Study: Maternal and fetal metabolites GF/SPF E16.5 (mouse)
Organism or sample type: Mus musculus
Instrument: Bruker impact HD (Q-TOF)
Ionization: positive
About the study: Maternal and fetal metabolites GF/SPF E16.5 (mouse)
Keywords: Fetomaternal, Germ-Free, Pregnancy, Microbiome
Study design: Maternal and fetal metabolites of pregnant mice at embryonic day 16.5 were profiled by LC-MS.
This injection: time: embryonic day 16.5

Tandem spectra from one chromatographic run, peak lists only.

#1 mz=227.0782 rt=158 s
peak(83.0218, 124) / peak(112.0855, 99) / peak(114.9527, 64) / peak(116.9725, 109) / peak(128.9853, 124) / peak(139.9981, 89) / peak(144.9816, 119) / peak(146.9964, 94) / peak(154.9456, 158) / peak(158.0086, 114) / peak(162.9997, 148) / peak(181.0050, 104) / peak(181.0968, 109) / peak(184.1031, 119) / peak(193.1230, 54) / peak(208.9350, 54) / peak(227.0774, 999)

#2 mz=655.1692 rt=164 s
peak(130.0495, 234) / peak(138.0447, 80) / peak(155.0793, 74) / peak(172.0679, 80) / peak(177.0334, 170) / peak(179.0553, 90) / peak(231.0455, 374) / peak(235.0210, 147) / peak(241.0804, 140) / peak(261.0601, 94) / peak(261.9354, 70) / peak(262.0571, 97) / peak(327.8478, 100) / peak(347.1816, 77) / peak(376.0239, 90) / peak(387.9681, 97) / peak(389.9751, 107) / peak(423.9746, 117) / peak(443.5036, 104) / peak(499.2260, 97) / peak(520.0616, 87) / peak(526.1104, 117) / peak(527.5100, 97) / peak(570.1088, 87) / peak(580.1439, 190) / peak(585.4750, 97) / peak(653.3094, 90) / peak(655.1714, 999)

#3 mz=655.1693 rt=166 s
peak(130.0484, 152) / peak(142.0320, 81) / peak(177.0247, 66) / peak(185.0464, 91) / peak(189.0856, 96) / peak(211.0307, 81) / peak(211.0775, 64) / peak(229.9646, 91) / peak(233.0411, 69) / peak(235.0237, 214) / peak(241.0806, 66) / peak(247.0145, 86) / peak(306.0768, 98) / peak(326.3636, 64) / peak(355.0731, 106) / peak(451.0931, 167) / peak(526.1349, 174) / peak(538.4476, 79) / peak(560.9241, 79) / peak(562.0660, 96) / peak(563.9505, 79) / peak(564.8072, 69) / peak(580.1418, 204) / peak(581.1433, 103) / peak(587.7956, 66) / peak(612.4428, 66) / peak(625.9672, 74) / peak(655.1674, 999)

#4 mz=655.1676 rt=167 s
peak(130.0488, 75) / peak(177.0331, 320) / peak(179.0505, 77) / peak(185.0375, 81) / peak(199.0702, 70) / peak(209.0078, 68) / peak(212.0196, 60) / peak(231.0432, 380) / peak(233.0322, 79) / peak(235.0206, 145) / peak(241.0832, 156) / peak(257.0600, 64) / peak(265.0280, 90) / peak(350.1003, 58) / peak(355.0778, 177) / peak(363.9375, 64) / peak(409.0869, 92) / peak(426.9361, 85) / peak(451.1234, 75) / peak(518.0447, 107) / peak(520.5101, 64) / peak(526.1284, 109) / peak(528.1212, 115) / peak(552.1378, 73) / peak(580.1419, 79) / peak(581.1247, 64) / peak(592.9205, 60) / peak(655.1717, 999)

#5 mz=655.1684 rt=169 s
peak(112.0384, 88) / peak(172.0624, 120) / peak(173.0252, 88) / peak(177.0322, 102) / peak(231.0425, 359) / peak(233.0686, 82) / peak(236.0258, 82) / peak(237.0260, 108) / peak(241.0804, 213) / peak(248.8834, 82) / peak(249.0585, 134) / peak(265.0345, 178) / peak(285.1704, 99) / peak(308.0762, 82) / peak(338.9475, 99) / peak(348.0602, 82) / peak(348.0837, 88) / peak(355.0817, 228) / peak(363.8439, 82) / peak(527.1212, 93) / peak(534.6498, 85) / peak(543.0435, 85) / peak(580.1423, 184) / peak(615.4440, 108) / peak(619.5154, 88) / peak(638.1573, 120) / peak(652.9794, 99) / peak(655.1736, 999)

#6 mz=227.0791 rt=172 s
peak(98.9739, 402) / peak(113.9634, 81) / peak(125.9803, 118) / peak(130.0881, 146) / peak(140.0038, 390) / peak(142.9631, 122) / peak(150.9645, 57) / peak(158.0134, 244) / peak(158.9748, 126) / peak(164.9670, 118) / peak(165.9721, 122) / peak(169.9676, 77) / peak(182.0575, 114) / peak(183.9944, 89) / peak(184.9652, 73) / peak(185.9918, 118) / peak(195.1231, 134) / peak(202.9819, 93) / peak(210.0569, 97) / peak(212.1204, 106) / peak(227.0820, 999)

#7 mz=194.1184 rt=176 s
peak(86.0953, 36) / peak(98.0161, 71) / peak(100.9879, 50) / peak(112.0853, 46) / peak(132.9589, 48) / peak(133.0645, 46) / peak(133.0820, 46) / peak(134.9756, 55) / peak(135.0442, 266) / peak(139.0155, 63) / peak(140.9550, 34) / peak(142.9552, 32) / peak(149.0188, 57) / peak(150.0565, 21) / peak(150.9704, 109) / peak(151.9508, 25) / peak(153.9790, 126) / peak(155.9727, 53) / peak(156.9463, 44) / peak(158.9956, 61) / peak(170.0659, 115) / peak(171.9902, 124) / peak(173.9893, 40) / peak(174.9845, 42) / peak(175.0341, 65) / peak(177.0135, 32) / peak(177.0563, 40) / peak(194.1151, 999)

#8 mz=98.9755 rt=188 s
peak(81.9594, 104) / peak(82.9976, 104) / peak(87.0052, 369) / peak(96.0107, 107) / peak(96.0326, 118) / peak(98.9747, 999)

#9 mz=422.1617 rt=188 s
peak(76.0227, 156) / peak(77.0443, 73) / peak(97.0666, 102) / peak(116.0159, 81) / peak(120.0802, 62) / peak(144.0891, 67) / peak(161.0123, 75) / peak(162.0225, 143) / peak(177.0335, 89) / peak(179.0480, 162) / peak(209.9687, 62) / peak(221.0367, 69) / peak(233.0586, 116) / peak(243.1278, 62) / peak(245.0565, 139) / peak(273.0920, 106) / peak(279.9896, 66) / peak(291.0704, 96) / peak(298.1158, 66) / peak(308.0913, 999) / peak(310.9155, 71) / peak(339.2324, 95) / peak(345.1187, 100) / peak(362.0600, 60) / peak(387.8149, 60) / peak(404.1447, 168) / peak(420.1438, 195) / peak(422.1673, 112)

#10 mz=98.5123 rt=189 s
peak(77.9951, 255) / peak(87.0050, 999) / peak(88.9549, 862)

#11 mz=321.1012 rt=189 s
peak(84.0444, 400) / peak(98.9772, 100) / peak(104.0570, 140) / peak(113.0362, 94) / peak(130.0507, 999) / peak(131.0545, 187) / peak(140.0115, 172) / peak(145.0559, 187) / peak(158.0852, 144) / peak(170.9146, 109) / peak(175.0338, 94) / peak(185.0427, 112) / peak(211.0188, 159) / peak(231.0417, 328) / peak(233.0636, 100) / peak(235.0241, 147) / peak(239.0533, 100) / peak(245.0496, 134) / peak(257.0759, 109) / peak(257.1690, 97) / peak(260.0052, 97) / peak(280.0042, 131) / peak(285.2574, 112) / peak(290.0857, 115) / peak(292.0827, 91) / peak(303.1385, 97) / peak(308.0887, 112) / peak(312.0871, 103)

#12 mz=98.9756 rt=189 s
peak(87.0025, 51) / peak(96.0104, 110) / peak(98.9772, 999)

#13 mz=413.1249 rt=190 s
peak(97.0306, 146) / peak(100.0749, 41) / peak(122.0241, 34) / peak(130.0515, 75) / peak(136.0614, 999) / peak(137.0662, 45) / peak(147.1111, 35) / peak(162.0219, 68) / peak(170.1001, 31) / peak(200.0422, 39) / peak(205.0648, 34) / peak(240.1300, 45) / peak(242.0478, 38) / peak(260.0500, 45) / peak(270.8974, 36) / peak(278.0767, 31) / peak(283.0425, 59) / peak(301.0358, 35) / peak(308.0298, 34) / peak(308.0957, 45) / peak(334.2251, 35) / peak(338.0978, 35) / peak(381.0506, 35) / peak(411.1684, 62) / peak(413.1226, 431)

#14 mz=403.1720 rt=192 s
peak(130.0513, 119) / peak(134.0992, 731) / peak(137.0387, 82) / peak(141.9831, 105) / peak(144.0102, 102) / peak(167.0815, 122) / peak(177.0251, 95) / peak(197.1290, 999) / peak(198.1306, 92) / peak(207.1808, 119) / peak(216.9677, 92) / peak(233.0376, 95) / peak(235.0182, 143) / peak(241.1201, 431) / peak(271.1263, 143) / peak(283.1399, 180) / peak(303.0796, 112) / peak(308.0943, 275) / peak(310.1118, 99) / peak(312.0439, 95) / peak(339.1303, 92) / peak(342.9222, 85) / peak(348.9386, 122) / peak(353.0639, 99) / peak(357.2063, 105) / peak(366.1086, 82) / peak(373.9562, 116) / peak(403.1741, 116)

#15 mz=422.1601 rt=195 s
peak(76.0227, 115) / peak(81.9484, 122) / peak(97.0629, 104) / peak(128.0514, 178) / peak(129.1472, 125) / peak(130.0549, 129) / peak(130.0873, 115) / peak(131.0574, 153) / peak(132.1017, 118) / peak(145.0620, 150) / peak(162.0181, 296) / peak(177.0319, 171) / peak(179.0486, 766) / peak(196.8817, 111) / peak(233.0508, 178) / peak(271.0446, 104) / peak(275.1082, 118) / peak(292.0534, 104) / peak(308.0905, 999) / peak(309.0941, 205) / peak(324.9856, 101) / peak(340.0830, 104) / peak(345.1147, 233) / peak(346.9955, 108) / peak(356.1310, 153) / peak(404.1579, 355) / peak(413.1582, 118) / peak(420.1490, 369)

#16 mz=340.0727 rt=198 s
peak(87.0519, 147) / peak(129.1027, 280) / peak(130.0474, 270) / peak(130.0631, 220) / peak(136.9319, 124) / peak(139.0886, 137) / peak(158.0582, 115) / peak(165.0051, 137) / peak(176.9950, 110) / peak(183.0150, 174) / peak(185.0391, 115) / peak(185.1062, 137) / peak(206.0387, 124) / peak(213.9884, 133) / peak(216.0964, 160) / peak(229.0455, 151) / peak(236.8921, 119) / peak(239.0693, 115) / peak(243.0303, 147) / peak(245.0755, 197) / peak(249.0155, 133) / peak(286.0401, 115) / peak(287.0709, 115) / peak(296.1164, 142) / peak(332.0674, 179) / peak(333.8447, 156) / peak(338.1211, 137) / peak(340.0719, 999)

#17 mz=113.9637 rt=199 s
peak(90.9467, 141) / peak(100.9439, 90) / peak(113.9626, 999)

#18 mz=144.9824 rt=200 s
peak(86.0065, 85) / peak(98.9742, 74) / peak(99.0429, 71) / peak(102.9672, 97) / peak(102.9953, 68) / peak(104.0090, 97) / peak(110.0055, 97) / peak(116.9840, 68) / peak(116.9917, 91) / peak(121.9665, 689) / peak(122.0147, 125) / peak(123.9370, 57) / peak(123.9671, 151) / peak(125.9677, 43) / peak(127.0399, 74) / peak(129.1030, 74) / peak(131.9630, 341) / peak(133.9624, 71) / peak(134.0220, 176) / peak(138.0971, 100) / peak(141.0122, 71) / peak(143.0430, 65) / peak(144.9813, 999)

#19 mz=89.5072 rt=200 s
peak(77.0024, 124) / peak(78.0004, 274) / peak(81.9336, 40) / peak(82.9937, 127) / peak(86.0068, 80) / peak(87.0049, 999)

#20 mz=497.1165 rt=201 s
peak(97.0312, 54) / peak(124.0767, 30) / peak(130.0487, 37) / peak(136.0618, 999) / peak(137.0601, 45) / peak(142.0860, 88) / peak(145.0594, 33) / peak(159.0599, 41) / peak(177.0342, 200) / peak(185.0381, 36) / peak(213.1246, 43) / peak(231.0417, 32) / peak(261.1283, 46) / peak(292.0840, 43) / peak(293.0989, 185) / peak(308.0823, 31) / peak(335.0897, 49) / peak(341.0955, 37) / peak(348.0714, 195) / peak(349.0717, 48) / peak(428.0391, 499) / peak(429.0394, 78) / peak(437.1555, 94) / peak(439.1453, 47) / peak(464.1214, 57) / peak(497.1182, 656)

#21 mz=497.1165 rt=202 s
peak(119.0345, 31) / peak(130.0514, 47) / peak(131.0512, 52) / peak(136.0616, 799) / peak(137.0632, 78) / peak(159.0581, 81) / peak(162.0256, 28) / peak(177.0320, 134) / peak(184.0966, 53) / peak(231.0422, 30) / peak(259.1133, 37) / peak(261.1230, 43) / peak(288.0622, 31) / peak(292.0894, 33) / peak(293.0969, 50) / peak(306.0750, 50) / peak(308.0865, 33) / peak(335.0787, 46) / peak(348.0711, 444) / peak(349.0741, 71) / peak(427.9810, 32) / peak(428.0350, 767) / peak(429.0357, 83) / peak(430.0439, 39) / peak(437.1501, 114) / peak(438.1533, 35) / peak(464.1313, 83) / peak(497.1193, 999)

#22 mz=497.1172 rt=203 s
peak(76.0403, 40) / peak(130.0482, 89) / peak(136.0620, 586) / peak(137.0640, 57) / peak(142.0853, 54) / peak(155.0825, 36) / peak(157.0474, 45) / peak(159.0595, 49) / peak(164.0214, 42) / peak(177.0335, 182) / peak(179.0466, 37) / peak(227.1434, 36) / peak(261.1281, 81) / peak(288.0661, 41) / peak(293.1054, 37) / peak(306.0760, 39) / peak(318.0550, 36) / peak(335.0882, 46) / peak(348.0681, 376) / peak(349.0762, 48) / peak(419.1096, 47) / peak(428.0389, 899) / peak(429.0417, 97) / peak(433.0887, 44) / peak(437.1520, 206) / peak(464.1259, 201) / peak(491.1622, 38) / peak(497.1180, 999)

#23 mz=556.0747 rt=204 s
peak(97.0329, 37) / peak(130.0423, 43) / peak(136.0616, 708) / peak(142.0849, 54) / peak(145.0643, 54) / peak(174.0818, 37) / peak(209.0256, 37) / peak(231.0127, 49) / peak(234.9092, 49) / peak(312.0457, 41) / peak(328.2024, 49) / peak(330.0558, 45) / peak(345.0587, 47) / peak(349.0520, 42) / peak(398.0502, 45) / peak(428.0311, 74) / peak(428.9023, 43) / peak(429.0303, 129) / peak(430.0247, 38) / peak(447.9707, 45) / peak(448.0957, 40) / peak(464.5204, 41) / peak(491.5503, 66) / peak(502.0777, 77) / peak(545.9478, 62) / peak(547.0765, 125) / peak(549.1232, 40) / peak(556.0800, 999)

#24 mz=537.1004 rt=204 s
peak(136.0625, 999) / peak(137.0642, 101) / peak(142.0880, 45) / peak(149.0341, 33) / peak(159.0608, 42) / peak(177.0334, 142) / peak(184.0981, 42) / peak(231.0424, 36) / peak(261.1251, 32) / peak(293.0972, 62) / peak(335.0897, 32) / peak(410.0260, 33) / peak(428.0382, 346) / peak(437.1501, 151) / peak(438.1567, 46) / peak(464.1196, 45) / peak(508.0013, 453) / peak(509.0039, 78) / peak(537.1019, 645)

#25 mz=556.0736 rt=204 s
peak(136.0623, 878) / peak(137.0594, 55) / peak(159.0531, 44) / peak(179.0416, 47) / peak(188.0849, 40) / peak(246.0568, 56) / peak(248.0569, 40) / peak(308.0909, 60) / peak(312.0508, 78) / peak(312.9165, 42) / peak(330.0579, 82) / peak(331.0504, 79) / peak(344.0259, 47) / peak(381.0618, 53) / peak(410.0333, 42) / peak(412.0204, 40) / peak(426.0921, 44) / peak(428.0341, 110) / peak(429.0227, 104) / peak(447.0233, 59) / peak(491.5500, 133) / peak(492.5484, 42) / peak(502.0703, 74) / peak(527.6157, 44) / peak(545.9382, 52) / peak(547.0695, 83) / peak(547.5906, 40) / peak(556.0735, 999)

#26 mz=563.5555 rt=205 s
peak(136.0629, 999) / peak(142.0880, 59) / peak(177.0339, 141) / peak(245.0968, 80) / peak(257.9760, 70) / peak(259.1126, 56) / peak(260.1223, 46) / peak(261.1248, 75) / peak(288.0645, 53) / peak(306.0802, 59) / peak(314.0425, 81) / peak(345.9986, 58) / peak(394.0031, 92) / peak(396.0026, 49) / peak(410.0267, 125) / peak(419.1024, 70) / peak(428.0404, 358) / peak(428.9845, 45) / peak(429.0415, 74) / peak(463.9386, 90) / peak(466.1284, 52) / peak(474.0357, 61) / peak(507.9925, 104) / peak(509.0031, 71) / peak(518.0448, 90) / peak(544.8239, 49) / peak(560.3127, 48) / peak(563.5575, 309)

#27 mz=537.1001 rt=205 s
peak(130.0500, 96) / peak(131.0514, 35) / peak(136.0627, 999) / peak(137.0676, 50) / peak(159.0588, 97) / peak(162.0252, 35) / peak(177.0304, 75) / peak(184.0981, 48) / peak(231.0382, 34) / peak(259.1230, 36) / peak(261.1321, 75) / peak(293.0998, 92) / peak(312.0499, 37) / peak(330.0715, 35) / peak(335.0851, 59) / peak(341.0880, 43) / peak(410.0251, 43) / peak(419.1086, 41) / peak(428.0381, 417) / peak(429.0552, 54) / peak(437.1517, 216) / peak(464.1308, 101) / peak(472.5787, 56) / peak(473.0870, 47) / peak(508.0027, 578) / peak(509.0070, 38) / peak(534.2007, 47) / peak(537.1002, 840)

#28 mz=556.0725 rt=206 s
peak(97.0227, 55) / peak(119.0333, 64) / peak(130.0480, 67) / peak(136.0609, 570) / peak(137.0624, 48) / peak(179.0112, 43) / peak(185.0378, 53) / peak(216.8988, 52) / peak(234.9074, 63) / peak(248.0587, 65) / peak(252.9218, 43) / peak(271.9779, 46) / peak(298.0997, 58) / peak(308.0656, 48) / peak(318.9693, 43) / peak(344.0276, 52) / peak(428.0336, 114) / peak(429.0194, 50) / peak(452.2646, 50) / peak(464.1283, 47) / peak(483.9982, 42) / peak(491.5472, 227) / peak(502.0774, 98) / peak(507.0788, 47) / peak(527.9453, 43) / peak(547.0629, 97) / peak(548.0626, 49) / peak(556.0729, 999)

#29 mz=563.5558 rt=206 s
peak(125.8766, 60) / peak(136.0617, 999) / peak(137.0661, 164) / peak(142.0334, 83) / peak(159.0577, 116) / peak(177.0338, 196) / peak(250.8802, 88) / peak(255.0377, 69) / peak(261.1280, 69) / peak(268.8984, 67) / peak(281.0525, 63) / peak(288.0619, 66) / peak(293.0883, 66) / peak(306.0655, 84) / peak(308.0919, 80) / peak(309.0945, 66) / peak(312.0476, 86) / peak(314.0362, 213) / peak(410.0355, 133) / peak(426.9842, 84) / peak(428.0367, 511) / peak(429.0278, 76) / peak(437.1520, 80) / peak(463.9461, 175) / peak(507.9989, 208) / peak(561.2218, 81) / peak(561.9120, 77) / peak(563.5548, 710)

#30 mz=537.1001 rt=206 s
peak(119.0353, 44) / peak(130.0491, 32) / peak(136.0621, 999) / peak(137.0634, 68) / peak(142.0848, 61) / peak(155.0453, 44) / peak(159.0612, 36) / peak(162.0221, 31) / peak(177.0318, 80) / peak(179.0498, 33) / peak(184.0981, 38) / peak(187.0744, 31) / peak(229.1244, 32) / peak(261.1276, 106) / peak(292.0886, 41) / peak(293.0983, 92) / peak(335.0832, 50) / peak(410.0231, 32) / peak(428.0396, 461) / peak(429.0383, 77) / peak(437.1500, 96) / peak(438.1548, 36) / peak(439.1457, 38) / peak(464.1331, 86) / peak(472.5796, 87) / peak(508.0007, 393) / peak(509.0053, 114) / peak(537.1020, 765)
